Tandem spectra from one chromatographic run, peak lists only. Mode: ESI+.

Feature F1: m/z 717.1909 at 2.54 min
[177.054, 85]
[343.077, 35]
[344.083, 24]
[361.091, 35]
[379.104, 30]
[537.139, 61]
[555.150, 1000]
[556.149, 205]
[557.154, 26]

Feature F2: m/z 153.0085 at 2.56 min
[78.995, 246]
[79.021, 67]
[87.950, 44]
[88.954, 87]
[88.984, 55]
[90.953, 47]
[90.977, 99]
[91.988, 35]
[92.011, 39]
[95.051, 34]
[97.009, 1000]
[101.015, 221]
[102.011, 33]
[104.997, 99]
[105.058, 26]
[105.966, 35]
[106.975, 38]
[110.018, 218]
[115.020, 58]
[118.016, 172]
[118.974, 34]
[120.990, 26]
[122.969, 49]
[123.008, 155]
[123.138, 36]
[124.925, 42]
[126.986, 29]
[135.924, 23]
[139.001, 73]
[140.985, 174]
[141.013, 220]
[141.988, 147]
[150.960, 23]

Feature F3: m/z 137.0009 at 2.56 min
[74.937, 23]
[76.999, 59]
[77.988, 224]
[78.017, 35]
[85.974, 29]
[86.003, 156]
[86.993, 792]
[87.043, 21]
[87.928, 50]
[90.001, 28]
[92.986, 26]
[94.109, 27]
[95.009, 1000]
[95.975, 20]
[95.999, 975]
[97.005, 132]
[97.996, 34]
[99.005, 52]
[100.935, 53]
[102.953, 76]
[104.015, 553]
[105.004, 49]
[107.001, 54]
[108.010, 53]
[111.006, 29]
[113.019, 38]
[116.008, 198]
[118.953, 27]
[123.983, 33]
[125.010, 57]

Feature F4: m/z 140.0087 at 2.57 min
[78.997, 299]
[79.023, 100]
[80.993, 189]
[93.976, 215]
[95.011, 105]
[97.006, 1000]
[97.993, 248]
[99.004, 87]
[101.991, 97]
[107.979, 66]
[109.982, 130]
[110.012, 115]
[113.892, 144]
[118.991, 47]
[119.015, 125]
[124.957, 150]
[125.001, 169]
[125.973, 65]
[127.945, 85]

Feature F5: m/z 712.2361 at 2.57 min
[109.029, 25]
[127.039, 39]
[145.028, 231]
[177.055, 1000]
[178.057, 107]
[303.086, 163]
[515.159, 236]
[516.167, 46]

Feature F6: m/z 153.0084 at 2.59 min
[74.934, 91]
[76.917, 30]
[78.996, 599]
[79.021, 389]
[88.992, 231]
[90.948, 58]
[90.980, 64]
[91.056, 81]
[94.962, 38]
[95.070, 25]
[97.007, 1000]
[100.939, 64]
[101.014, 273]
[104.997, 159]
[106.973, 45]
[108.962, 57]
[108.990, 257]
[109.012, 64]
[109.964, 54]
[110.018, 147]
[118.021, 125]
[122.969, 66]
[123.009, 311]
[127.004, 66]
[132.014, 71]
[137.021, 46]
[137.929, 55]
[139.001, 208]
[140.984, 544]
[141.017, 741]
[141.989, 454]
[142.998, 88]
[145.921, 46]
[150.962, 175]

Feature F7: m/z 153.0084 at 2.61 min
[72.934, 96]
[74.024, 45]
[74.932, 59]
[77.037, 54]
[78.995, 483]
[79.021, 191]
[88.991, 122]
[90.951, 73]
[90.979, 75]
[91.967, 49]
[96.986, 119]
[97.008, 1000]
[101.012, 104]
[104.958, 52]
[104.994, 47]
[106.975, 66]
[106.994, 44]
[107.011, 57]
[108.988, 82]
[109.012, 260]
[110.020, 533]
[115.015, 61]
[118.018, 209]
[120.024, 46]
[120.992, 91]
[122.969, 75]
[123.006, 353]
[126.998, 49]
[132.004, 76]
[138.986, 47]
[140.982, 352]
[141.016, 263]
[141.992, 100]
[142.020, 54]
[142.991, 47]
[150.968, 149]

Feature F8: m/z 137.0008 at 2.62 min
[73.981, 24]
[76.998, 31]
[77.067, 25]
[77.903, 20]
[77.986, 158]
[85.934, 23]
[86.003, 275]
[86.993, 711]
[87.925, 40]
[87.991, 20]
[88.994, 27]
[89.988, 22]
[93.059, 34]
[94.983, 32]
[95.009, 1000]
[95.998, 954]
[97.008, 54]
[102.952, 57]
[104.014, 318]
[107.000, 118]
[116.006, 196]
[116.995, 53]
[120.958, 21]
[125.010, 124]

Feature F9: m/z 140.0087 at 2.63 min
[78.996, 464]
[79.023, 99]
[80.989, 241]
[88.994, 172]
[93.041, 180]
[97.008, 725]
[99.003, 1000]
[101.005, 181]
[101.995, 209]
[104.969, 70]
[105.967, 103]
[108.006, 128]
[108.967, 94]
[110.009, 625]
[117.014, 130]
[122.968, 208]
[124.965, 533]
[124.990, 166]
[126.978, 91]
[127.952, 189]
[131.992, 157]

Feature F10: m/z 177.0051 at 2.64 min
[76.997, 26]
[77.990, 48]
[86.004, 398]
[86.979, 24]
[86.999, 95]
[87.999, 68]
[95.009, 1000]
[96.007, 281]
[97.005, 97]
[97.999, 37]
[104.014, 560]
[105.013, 119]
[108.993, 58]
[109.992, 27]
[114.019, 22]
[116.005, 261]
[117.003, 177]
[118.000, 101]
[125.011, 171]
[126.009, 69]
[127.002, 20]
[136.960, 21]
[138.999, 24]
[146.005, 20]
[147.005, 68]

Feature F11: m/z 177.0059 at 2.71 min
[76.997, 64]
[77.989, 57]
[80.010, 25]
[86.003, 327]
[86.995, 141]
[87.999, 33]
[91.055, 26]
[95.009, 1000]
[96.003, 243]
[97.005, 67]
[102.954, 20]
[104.014, 450]
[105.012, 208]
[107.002, 53]
[107.998, 33]
[108.994, 54]
[109.985, 22]
[110.991, 20]
[116.006, 211]
[117.002, 146]
[118.000, 68]
[118.992, 21]
[125.011, 173]
[126.008, 94]
[138.009, 24]
[147.007, 57]

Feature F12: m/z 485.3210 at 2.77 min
[93.066, 247]
[95.086, 440]
[105.069, 481]
[107.084, 298]
[119.089, 255]
[133.100, 286]
[135.115, 271]
[145.100, 254]
[147.116, 312]
[159.114, 727]
[163.041, 1000]
[168.964, 332]
[169.097, 238]
[171.113, 373]
[173.132, 323]
[175.153, 534]
[177.055, 250]
[187.151, 508]
[197.132, 264]
[201.169, 401]
[203.178, 860]
[209.132, 508]
[213.165, 314]
[249.187, 382]
[253.195, 867]
[267.219, 251]
[373.293, 252]
[391.303, 705]
[403.300, 560]
[421.311, 717]
[431.299, 251]
[437.307, 337]
[438.309, 512]
[449.302, 596]
[467.317, 978]
[468.329, 276]

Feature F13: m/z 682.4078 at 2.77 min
[95.085, 169]
[119.088, 166]
[123.079, 118]
[131.088, 98]
[145.102, 139]
[147.044, 223]
[147.116, 183]
[157.101, 132]
[159.117, 186]
[163.152, 147]
[171.117, 94]
[173.138, 232]
[175.150, 212]
[183.116, 125]
[187.144, 214]
[188.154, 104]
[197.137, 119]
[199.147, 105]
[201.167, 409]
[203.144, 117]
[203.180, 307]
[211.148, 139]
[249.183, 171]
[253.190, 157]
[299.204, 95]
[391.298, 98]
[403.302, 113]
[404.301, 98]
[421.308, 230]
[449.303, 321]
[450.317, 111]
[467.320, 1000]
[468.321, 265]
[485.329, 257]
[486.324, 101]
[503.339, 96]

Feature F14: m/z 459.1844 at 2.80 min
[79.020, 36]
[91.056, 36]
[93.068, 51]
[98.975, 221]
[105.071, 83]
[116.986, 122]
[119.084, 54]
[121.103, 125]
[128.985, 42]
[131.053, 39]
[134.995, 147]
[139.112, 56]
[143.085, 51]
[145.101, 77]
[147.044, 57]
[147.119, 93]
[149.097, 45]
[153.008, 53]
[157.102, 45]
[158.998, 150]
[159.118, 72]
[177.007, 229]
[195.001, 239]
[213.011, 90]
[219.022, 53]
[237.027, 143]
[255.037, 44]
[279.047, 47]
[329.169, 88]
[337.170, 38]
[359.184, 42]
[381.178, 101]
[390.182, 81]
[420.183, 1000]
[420.686, 236]
[421.183, 125]

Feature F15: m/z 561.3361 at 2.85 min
[105.070, 596]
[119.086, 432]
[121.101, 583]
[131.084, 292]
[133.101, 678]
[145.101, 761]
[147.082, 337]
[147.114, 512]
[149.132, 405]
[151.113, 338]
[157.101, 572]
[159.115, 782]
[161.096, 540]
[171.115, 531]
[173.130, 468]
[185.129, 270]
[187.113, 332]
[187.149, 741]
[189.126, 355]
[189.165, 271]
[197.136, 355]
[199.111, 448]
[199.144, 539]
[201.132, 287]
[201.165, 332]
[205.159, 314]
[215.147, 436]
[217.122, 803]
[233.151, 281]
[235.136, 277]
[263.128, 772]
[283.207, 301]
[437.305, 484]
[465.310, 1000]
[483.321, 688]
[501.320, 309]

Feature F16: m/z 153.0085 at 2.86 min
[74.929, 60]
[78.996, 343]
[87.907, 51]
[88.992, 174]
[90.979, 78]
[97.008, 1000]
[101.013, 292]
[102.014, 47]
[104.985, 86]
[108.991, 231]
[109.010, 162]
[110.019, 396]
[114.003, 59]
[118.021, 125]
[118.987, 42]
[122.966, 33]
[123.008, 418]
[124.981, 26]
[132.016, 73]
[140.981, 177]
[141.015, 297]
[141.985, 156]
[142.996, 73]

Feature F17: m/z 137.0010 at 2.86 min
[71.006, 41]
[72.940, 63]
[77.001, 48]
[77.989, 243]
[79.024, 38]
[80.014, 34]
[86.002, 280]
[86.993, 820]
[89.096, 36]
[89.985, 44]
[94.855, 34]
[95.009, 1000]
[95.123, 30]
[95.999, 836]
[97.001, 77]
[98.984, 43]
[99.007, 35]
[101.008, 33]
[104.015, 554]
[105.019, 63]
[107.001, 38]
[108.009, 75]
[108.997, 30]
[113.024, 59]
[116.005, 94]
[116.061, 47]
[118.026, 33]
[118.944, 44]
[120.960, 44]
[125.011, 49]
[129.006, 43]

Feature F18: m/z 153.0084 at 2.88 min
[77.021, 79]
[78.997, 35]
[88.992, 47]
[97.007, 1000]
[99.009, 45]
[100.007, 82]
[100.996, 72]
[101.014, 152]
[104.955, 56]
[104.996, 274]
[106.974, 89]
[109.013, 222]
[110.018, 225]
[114.005, 61]
[114.992, 71]
[115.015, 65]
[118.020, 283]
[120.940, 32]
[122.970, 99]
[123.001, 46]
[125.004, 115]
[136.981, 32]
[137.927, 51]
[139.007, 67]
[140.978, 170]
[141.018, 290]
[141.988, 60]

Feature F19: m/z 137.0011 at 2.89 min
[76.999, 73]
[77.989, 269]
[78.996, 20]
[80.011, 29]
[86.003, 178]
[86.993, 502]
[87.929, 22]
[87.997, 22]
[88.013, 24]
[90.002, 22]
[94.916, 21]
[94.988, 49]
[95.009, 1000]
[95.999, 649]
[97.002, 95]
[99.007, 31]
[100.002, 20]
[102.950, 21]
[104.014, 406]
[108.010, 76]
[109.005, 25]
[109.985, 21]
[112.962, 20]
[116.007, 196]
[118.929, 23]
[125.011, 135]

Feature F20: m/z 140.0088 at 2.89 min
[78.971, 208]
[78.998, 161]
[80.989, 161]
[90.988, 102]
[92.973, 120]
[97.010, 482]
[99.003, 1000]
[101.996, 129]
[110.011, 99]
[117.882, 59]
[124.964, 208]
[125.000, 234]
[127.001, 122]
[133.988, 51]

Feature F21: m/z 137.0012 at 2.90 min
[70.983, 47]
[76.033, 44]
[76.999, 48]
[77.988, 208]
[85.983, 33]
[86.003, 385]
[86.951, 37]
[86.993, 971]
[87.914, 29]
[87.932, 36]
[87.995, 75]
[92.893, 43]
[93.024, 36]
[95.009, 924]
[95.999, 1000]
[96.090, 28]
[97.001, 63]
[97.994, 34]
[98.989, 44]
[100.973, 25]
[100.990, 23]
[102.012, 26]
[102.952, 77]
[104.015, 558]
[105.005, 32]
[108.005, 31]
[116.007, 101]
[118.950, 39]
[125.012, 34]

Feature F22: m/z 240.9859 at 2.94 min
[83.974, 60]
[84.938, 40]
[84.959, 1000]
[101.944, 61]
[102.975, 272]
[103.974, 84]
[116.966, 82]
[119.059, 63]
[120.978, 51]
[121.985, 80]
[124.073, 83]
[134.983, 91]
[136.040, 76]
[138.990, 50]
[141.019, 91]
[152.967, 47]
[152.989, 47]
[160.090, 104]
[162.972, 374]
[163.980, 54]
[165.960, 39]
[166.967, 100]
[171.002, 28]
[180.960, 105]
[180.984, 451]
[196.950, 31]
[198.995, 47]
[200.007, 54]
[216.929, 36]
[226.156, 40]

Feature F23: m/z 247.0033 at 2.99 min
[79.020, 32]
[87.905, 28]
[90.902, 172]
[99.004, 81]
[105.031, 25]
[105.919, 25]
[108.912, 62]
[124.091, 29]
[125.002, 121]
[125.953, 20]
[125.973, 33]
[126.923, 53]
[128.058, 27]
[131.050, 26]
[140.996, 158]
[143.011, 349]
[143.982, 331]
[145.065, 27]
[153.893, 172]
[159.007, 1000]
[168.920, 311]
[168.991, 162]
[171.904, 411]
[171.980, 22]
[173.059, 42]
[173.907, 42]
[184.936, 36]
[186.929, 485]
[187.002, 494]
[188.924, 29]
[189.914, 120]
[203.072, 31]
[204.937, 46]
[247.006, 25]

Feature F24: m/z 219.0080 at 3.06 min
[80.993, 73]
[108.008, 45]
[108.992, 41]
[119.057, 27]
[122.873, 23]
[122.987, 41]
[125.016, 36]
[140.997, 315]
[141.998, 28]
[143.002, 21]
[143.982, 193]
[145.979, 22]
[150.953, 35]
[155.070, 26]
[158.957, 127]
[159.006, 1000]
[159.999, 24]
[161.003, 43]
[161.994, 72]
[168.956, 43]
[171.086, 35]
[200.994, 24]

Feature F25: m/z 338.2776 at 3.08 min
[74.056, 21]
[85.077, 28]
[96.081, 23]
[98.087, 32]
[101.944, 32]
[108.081, 23]
[116.071, 177]
[119.960, 87]
[122.062, 20]
[125.107, 55]
[137.971, 70]
[142.086, 123]
[152.112, 22]
[154.134, 55]
[154.965, 21]
[155.979, 54]
[157.100, 30]
[157.980, 19]
[161.134, 22]
[166.135, 35]
[169.974, 19]
[176.971, 23]
[179.960, 18]
[197.975, 39]
[198.130, 21]
[199.972, 53]
[215.986, 73]
[217.980, 55]
[226.156, 416]
[227.156, 33]
[238.104, 22]
[242.005, 18]
[251.070, 19]
[259.924, 21]
[300.786, 20]
[338.282, 1000]

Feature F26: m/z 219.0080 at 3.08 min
[80.992, 45]
[93.068, 34]
[95.009, 52]
[95.999, 46]
[97.006, 47]
[99.002, 130]
[108.950, 28]
[119.997, 37]
[120.941, 38]
[121.070, 27]
[122.983, 31]
[125.970, 141]
[132.994, 31]
[140.990, 151]
[141.987, 41]
[142.974, 48]
[143.930, 82]
[143.983, 519]
[144.972, 40]
[145.985, 76]
[146.146, 22]
[152.020, 36]
[153.935, 48]
[155.024, 34]
[158.954, 234]
[159.007, 1000]
[161.006, 36]
[168.944, 64]
[172.010, 37]
[176.951, 26]
[179.015, 40]
[180.953, 35]
[191.080, 23]
[200.998, 61]

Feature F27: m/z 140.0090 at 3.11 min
[76.962, 306]
[78.997, 971]
[80.991, 326]
[88.991, 80]
[97.006, 973]
[99.003, 1000]
[106.996, 110]
[109.976, 117]
[110.015, 210]
[111.865, 166]
[117.014, 107]
[124.966, 643]
[125.003, 299]
[125.969, 634]

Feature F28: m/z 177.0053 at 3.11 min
[77.000, 58]
[77.993, 53]
[86.002, 394]
[86.995, 200]
[87.998, 55]
[91.056, 42]
[95.009, 1000]
[96.005, 369]
[97.000, 79]
[98.002, 63]
[104.015, 623]
[105.012, 113]
[106.017, 25]
[106.999, 29]
[108.000, 78]
[108.993, 50]
[109.987, 27]
[116.005, 276]
[117.004, 219]
[118.001, 104]
[119.989, 20]
[125.010, 120]
[126.010, 46]
[137.997, 26]
[146.004, 35]
[147.005, 101]

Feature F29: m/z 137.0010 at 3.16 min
[73.976, 30]
[77.986, 307]
[79.986, 42]
[86.006, 100]
[86.993, 508]
[87.028, 52]
[87.929, 27]
[87.998, 77]
[95.009, 1000]
[95.999, 794]
[97.003, 118]
[97.991, 54]
[100.932, 33]
[102.953, 26]
[103.928, 42]
[103.977, 55]
[104.016, 672]
[104.942, 23]
[108.012, 52]
[113.003, 39]
[116.007, 218]
[116.995, 31]
[118.000, 30]
[118.062, 45]
[125.009, 140]

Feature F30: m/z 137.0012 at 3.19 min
[74.013, 34]
[74.976, 36]
[76.997, 102]
[77.987, 280]
[86.003, 189]
[86.954, 41]
[86.993, 681]
[87.033, 41]
[87.998, 52]
[91.089, 29]
[91.865, 25]
[94.908, 46]
[95.009, 1000]
[95.999, 733]
[97.004, 130]
[97.116, 21]
[97.994, 60]
[98.049, 20]
[98.985, 36]
[99.009, 28]
[102.953, 114]
[104.015, 441]
[105.010, 81]
[106.020, 39]
[108.007, 65]
[109.990, 39]
[116.005, 253]
[116.997, 34]
[118.945, 63]
[120.966, 24]
[124.992, 29]
[125.010, 191]
[134.982, 46]

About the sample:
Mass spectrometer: Maxis II HD Bruker q-TOF
Run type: standard
Data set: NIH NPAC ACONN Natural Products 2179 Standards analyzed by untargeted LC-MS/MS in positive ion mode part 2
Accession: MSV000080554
